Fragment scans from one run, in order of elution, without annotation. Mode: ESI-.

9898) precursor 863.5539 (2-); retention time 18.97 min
moz=219.0992 abundance=1000; moz=60.5820 abundance=481; moz=213.0143 abundance=408; moz=88.3290 abundance=300; moz=89.1314 abundance=294; moz=73.5348 abundance=267

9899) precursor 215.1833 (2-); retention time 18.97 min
moz=125.8725 abundance=1000; moz=157.8626 abundance=282; moz=182.8596 abundance=104; moz=126.8802 abundance=67; moz=194.9877 abundance=39; moz=170.8708 abundance=34

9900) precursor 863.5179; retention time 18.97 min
moz=213.0145 abundance=1000; moz=435.0229 abundance=374; moz=367.0178 abundance=181; moz=347.0119 abundance=138; moz=387.0247 abundance=117; moz=193.0077 abundance=105; moz=580.0509 abundance=93; moz=214.0180 abundance=76; moz=682.0445 abundance=67; moz=405.0158 abundance=61; moz=650.0516 abundance=57; moz=436.0278 abundance=54; moz=327.0058 abundance=50; moz=629.0366 abundance=45; moz=219.1017 abundance=44; moz=368.0233 abundance=40; moz=649.0468 abundance=40; moz=475.0372 abundance=36

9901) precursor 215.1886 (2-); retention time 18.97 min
moz=125.8724 abundance=1000; moz=157.8625 abundance=273; moz=182.8595 abundance=89; moz=126.8802 abundance=89; moz=170.8701 abundance=43; moz=194.9875 abundance=41; moz=122.8935 abundance=34

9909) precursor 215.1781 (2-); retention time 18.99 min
moz=125.8725 abundance=1000; moz=157.8626 abundance=279; moz=182.8599 abundance=147; moz=126.8802 abundance=71; moz=194.9876 abundance=49; moz=170.8708 abundance=41; moz=122.8935 abundance=38; moz=219.3508 abundance=34; moz=166.9923 abundance=31

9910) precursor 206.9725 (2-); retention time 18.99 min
moz=162.9824 abundance=1000; moz=118.9922 abundance=498; moz=127.8695 abundance=318; moz=206.9719 abundance=252; moz=125.8725 abundance=200; moz=163.8465 abundance=139; moz=162.8385 abundance=132; moz=174.8608 abundance=86; moz=159.8598 abundance=71; moz=215.2661 abundance=68; moz=75.0022 abundance=56; moz=164.8949 abundance=52; moz=157.8630 abundance=39

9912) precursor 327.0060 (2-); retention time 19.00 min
moz=327.0055 abundance=1000; moz=307.0008 abundance=230; moz=286.9917 abundance=94; moz=216.5329 abundance=91; moz=216.5065 abundance=59; moz=60.7022 abundance=38; moz=278.9851 abundance=20; moz=331.7117 abundance=19; moz=227.8022 abundance=17; moz=85.6493 abundance=17; moz=82.2252 abundance=17; moz=229.3767 abundance=17; moz=187.1393 abundance=16; moz=69.3018 abundance=16; moz=59.2292 abundance=15; moz=78.2210 abundance=15; moz=193.1949 abundance=15

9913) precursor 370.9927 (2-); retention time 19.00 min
moz=370.9930 abundance=1000; moz=216.5126 abundance=287; moz=60.6987 abundance=64; moz=60.7018 abundance=38; moz=330.9902 abundance=33; moz=79.2161 abundance=32; moz=70.8446 abundance=32; moz=94.6351 abundance=32; moz=100.6620 abundance=31; moz=76.4889 abundance=30; moz=169.2712 abundance=29; moz=79.1761 abundance=28

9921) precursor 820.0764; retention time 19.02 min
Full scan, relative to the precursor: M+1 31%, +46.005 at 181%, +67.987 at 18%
moz=820.0777 abundance=1000; moz=60.9357 abundance=419; moz=702.4112 abundance=304; moz=322.9143 abundance=182; moz=619.9124 abundance=159; moz=322.9598 abundance=157; moz=358.1487 abundance=153; moz=76.0996 abundance=150; moz=104.9946 abundance=138

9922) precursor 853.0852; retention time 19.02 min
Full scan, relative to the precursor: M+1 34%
moz=853.0882 abundance=1000; moz=218.1584 abundance=898; moz=213.0143 abundance=237; moz=113.8634 abundance=172; moz=766.9314 abundance=167; moz=186.0352 abundance=165; moz=452.1698 abundance=148

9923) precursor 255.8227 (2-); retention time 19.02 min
moz=219.8454 abundance=1000

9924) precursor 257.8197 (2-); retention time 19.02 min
moz=221.8425 abundance=1000; moz=219.8455 abundance=489

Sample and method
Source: Danio rerio
Mass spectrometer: Thermo Q Exactive HF-X Orbitrap
Material: muscle
Genotype: wild type
Time: 4 weeks
Method: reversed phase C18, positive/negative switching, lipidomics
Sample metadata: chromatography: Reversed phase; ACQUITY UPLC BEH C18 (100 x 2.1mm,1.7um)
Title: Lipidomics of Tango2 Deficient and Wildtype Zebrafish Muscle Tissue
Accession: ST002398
